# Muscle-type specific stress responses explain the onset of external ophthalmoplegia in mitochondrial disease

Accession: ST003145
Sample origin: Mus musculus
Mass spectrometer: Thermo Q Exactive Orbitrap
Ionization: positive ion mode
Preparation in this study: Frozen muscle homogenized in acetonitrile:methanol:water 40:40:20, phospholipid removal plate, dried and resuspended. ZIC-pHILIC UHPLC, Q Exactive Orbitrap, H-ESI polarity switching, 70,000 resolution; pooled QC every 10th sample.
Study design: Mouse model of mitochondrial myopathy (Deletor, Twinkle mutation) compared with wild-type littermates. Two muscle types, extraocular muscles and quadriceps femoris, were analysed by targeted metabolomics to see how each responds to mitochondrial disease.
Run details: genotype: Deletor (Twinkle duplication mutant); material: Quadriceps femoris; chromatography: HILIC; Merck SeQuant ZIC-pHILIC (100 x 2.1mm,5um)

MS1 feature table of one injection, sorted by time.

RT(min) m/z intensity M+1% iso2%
20.15 119.040 7.2e5 - -
20.15 136.022 5.1e5 11 -
20.15 139.018 2.8e5 - -
20.15 86.060 2.3e5 - -
20.15 125.038 1.7e5 - -
20.17 59.061 2.7e6 - -
20.25 104.071 1.2e6 - -
20.42 114.066 2.8e6 - -
20.42 83.060 5.8e5 - -
20.42 136.022 4.0e5 - -
20.42 212.106 1.5e5 - -
20.48 123.055 1.5e6 - -
20.48 139.123 6.5e5 - -
20.48 131.118 1.7e5 - -
20.54 350.327 1.7e5 - -
20.54 223.064 1.3e5 - -
20.56 327.008 3.7e5 11 95
20.56 115.123 3.4e5 - -
20.56 69.045 3.2e5 - -
20.56 203.223 2.9e5 - -
20.56 111.092 2.1e5 - -
20.56 142.948 2.0e5 - -
20.56 177.055 1.8e5 - -
20.56 90.091 1.8e5 - -
20.56 163.076 1.4e5 - -
20.56 143.154 1.3e5 - -
20.58 149.024 5.8e5 8 -
20.58 279.159 4.4e5 18 -
20.58 164.930 1.7e5 - -
20.58 223.097 1.3e5 - -
20.60 391.284 2.5e5 22 -
20.60 419.316 1.8e5 28 -
20.60 371.316 1.6e5 27 -
20.60 436.342 1.3e5 27 -
20.62 516.426 1.8e5 32 -
20.62 544.458 1.5e5 34 -
20.66 113.107 2.9e5 - -
20.74 83.060 1.8e6 - -
20.74 256.264 1.7e5 13 -
20.74 237.196 1.3e5 - -
20.74 172.170 1.2e5 - -
20.80 144.982 3.8e5 - -
20.80 146.980 1.6e5 - -
20.82 114.066 2.6e6 - -
20.82 184.181 1.3e5 - -
20.84 83.060 2.2e6 - -
20.92 181.170 1.3e5 - -
20.94 114.066 2.6e6 - -
20.94 82.053 7.3e5 - -
21.04 83.060 1.9e6 - -
21.06 114.066 2.5e6 - -
21.15 202.180 1.2e6 12 -
21.15 198.128 1.6e5 - -
21.17 112.087 3.0e5 - -
21.18 123.055 1.6e6 - -
21.18 64.016 7.2e5 - -
21.22 83.060 2.5e6 - -
21.26 82.053 1.4e6 - -
21.28 104.071 1.2e6 - -
21.28 81.045 6.8e5 - -
21.28 227.064 2.5e5 - -
21.35 82.053 1.2e6 - -
21.45 59.061 2.6e6 - -
21.47 114.066 2.8e6 - -
21.47 62.982 3.5e5 - -
21.51 59.061 2.5e6 - -
21.55 104.071 1.1e6 - -
21.59 139.988 1.9e5 - -
21.67 193.002 2.4e5 - -
21.69 82.053 1.4e6 - -
21.73 64.016 8.0e5 - -
21.77 59.061 1.8e6 - -
21.77 104.071 8.6e5 - -
21.95 59.061 1.8e6 - -
22.07 82.053 2.0e6 - -
22.07 104.071 1.2e6 - -
22.07 138.066 3.3e5 - -
22.07 123.079 1.5e5 - -
22.17 74.096 2.9e6 - -
22.27 59.061 1.6e6 - -
22.33 128.954 1.2e6 - -
22.37 74.096 2.9e6 - -
22.37 81.045 8.0e5 - -
22.47 74.097 2.7e6 - -
22.47 62.982 6.3e5 - -
22.49 64.016 9.9e5 - -
22.57 59.061 1.4e6 - -
22.63 128.954 1.3e6 - -
22.71 128.954 1.3e6 - -
22.79 114.066 2.3e6 - -
22.79 64.016 9.6e5 - -
22.81 62.982 7.7e5 - -
22.81 81.045 6.0e5 - -
22.93 74.096 2.7e6 - -
22.99 74.096 2.7e6 - -
23.12 104.071 8.6e5 - -
23.18 59.061 1.1e6 - -
23.18 62.982 1.1e6 - -
23.20 128.954 2.0e6 - -
23.24 64.016 1.4e6 - -
23.26 82.053 1.8e6 - -
23.44 74.097 2.6e6 - -
23.46 81.045 7.4e5 - -
23.48 64.016 1.5e6 - -
23.50 128.954 2.7e6 - -
23.52 62.982 1.4e6 - -
23.54 74.097 2.4e6 - -
23.60 62.982 1.5e6 - -
23.60 104.071 9.8e5 - -
23.72 114.066 2.7e6 - -
23.72 82.053 1.8e6 - -
23.72 62.982 1.6e6 - -
23.74 64.016 1.6e6 - -
23.88 62.982 2.1e6 - -
23.88 171.113 1.9e6 - -
23.90 74.096 2.9e6 - -
23.90 64.016 1.9e6 - -
